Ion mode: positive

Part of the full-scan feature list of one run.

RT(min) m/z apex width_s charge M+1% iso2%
27.16 355.282 6.1e5 35 - - -
27.16 297.242 5.5e5 35 - - -
27.16 223.988 5.4e5 35 - - -
27.16 465.379 5.0e5 41 - - -
27.16 186.981 4.6e5 32 - - -
27.16 223.096 2.9e5 35 - - -
27.16 181.014 2.8e5 66 - - -
27.21 350.326 9.3e5 19 - - -
27.21 644.494 6.8e5 19 - - -
27.21 189.980 4.7e5 44 - - -
27.21 259.151 3.4e5 98 - - -
27.21 228.986 2.9e5 32 - - -
27.21 154.990 2.8e5 38 - - -
27.21 475.337 2.6e5 28 - - -
27.21 307.190 2.6e5 19 - - -
27.21 412.379 2.0e5 22 - - -
27.21 310.222 1.6e5 32 - - -
27.26 145.440 1.3e6 13 - - -
27.26 229.141 1.2e6 82 - - -
27.26 306.264 7.1e5 16 - - -
27.26 330.243 6.0e5 16 - - -
27.26 311.219 5.3e5 19 - - -
27.26 226.012 4.7e5 41 - - -
27.26 289.237 4.2e5 16 - - -
27.26 470.852 4.1e5 41 - - -
27.26 306.300 4.0e5 44 - - -
27.26 453.324 3.8e5 35 - - -
27.26 201.976 3.4e5 32 - - -
27.26 450.815 3.0e5 32 - - -
27.26 242.220 2.2e5 16 - - -
27.26 209.660 2.0e5 16 - - -
27.32 242.248 1.0e6 32 - - -
27.32 448.337 6.1e5 38 - - -
27.32 431.311 4.2e5 44 - - -
27.32 251.185 3.6e5 88 - - -
27.32 217.003 2.7e5 35 - - -
27.32 313.237 2.4e5 19 - - -
27.32 264.004 1.5e5 19 - - -
27.37 199.169 8.1e5 28 - - -
27.37 317.241 7.9e5 44 - - -
27.37 152.124 4.7e5 13 - - -
27.37 426.324 4.2e5 41 - - -
27.37 215.125 3.8e5 35 - - -
27.42 255.232 9.6e5 47 - - -
27.42 328.285 8.7e5 95 - - -
27.42 224.186 5.8e5 63 - - -
27.47 228.232 1.0e6 22 - - -
27.47 399.308 9.8e5 41 - - -
27.47 237.185 6.3e5 44 - - -
27.47 357.301 2.9e5 60 - - -
27.47 182.190 1.8e5 47 - - -
27.53 473.345 1.1e6 9 - - -
27.53 790.589 7.5e5 25 - - -
27.53 469.393 6.9e5 9 - - -
27.53 277.965 5.4e5 63 - - -
27.53 699.360 5.0e5 13 - - -
27.53 293.247 4.9e5 50 - - -
27.53 299.258 4.1e5 16 - - -
27.53 200.996 2.9e5 91 - - -
27.53 241.206 2.6e5 22 - - -
27.53 223.064 2.2e5 66 - - -
27.53 139.988 2.2e5 72 - - -
27.58 527.435 1.0e6 35 - - -
27.58 333.300 8.6e5 25 - - -
27.58 407.337 8.1e5 13 - - -
27.58 284.911 5.2e5 72 - - -
27.58 318.300 3.5e5 47 - - -
27.58 484.412 3.3e5 44 - - -
27.58 330.264 2.6e5 66 - - -
27.58 254.949 2.5e5 35 - - -
27.58 231.159 1.6e5 35 - - -
27.63 184.986 1.0e6 19 - - -
27.63 655.334 8.9e5 9 - - -
27.63 470.351 6.4e5 69 - - -
27.63 239.200 5.9e5 22 - - -
27.63 441.187 4.1e5 16 - - -
27.63 329.288 2.5e5 63 - - -
27.63 202.996 2.4e5 60 - - -
27.63 331.885 2.3e5 32 - - -
27.68 659.514 1.2e6 25 - - -
27.68 227.200 8.8e5 47 1 25 -
27.68 188.054 2.9e5 132 - - -
27.68 327.008 2.3e5 50 - - -
27.68 444.272 2.1e5 25 - - -
27.74 421.352 1.2e6 25 - - -
27.74 301.216 1.1e6 13 - - -
27.74 255.211 1.1e6 13 - - -
27.74 611.307 9.9e5 13 - - -
27.74 279.232 5.5e5 19 - - -
27.74 318.243 3.7e5 19 - - -
27.74 291.229 3.6e5 47 - - -
27.74 181.988 2.5e5 104 - - -
27.74 247.658 2.1e5 63 - - -
27.79 145.440 1.1e6 28 - - -
27.79 244.227 7.0e5 28 - - -
27.79 255.644 4.4e5 38 - - -
27.79 439.189 4.4e5 16 - - -
27.79 201.976 4.2e5 69 - - -
27.79 215.125 4.0e5 16 - - -
27.79 223.096 3.0e5 41 - - -
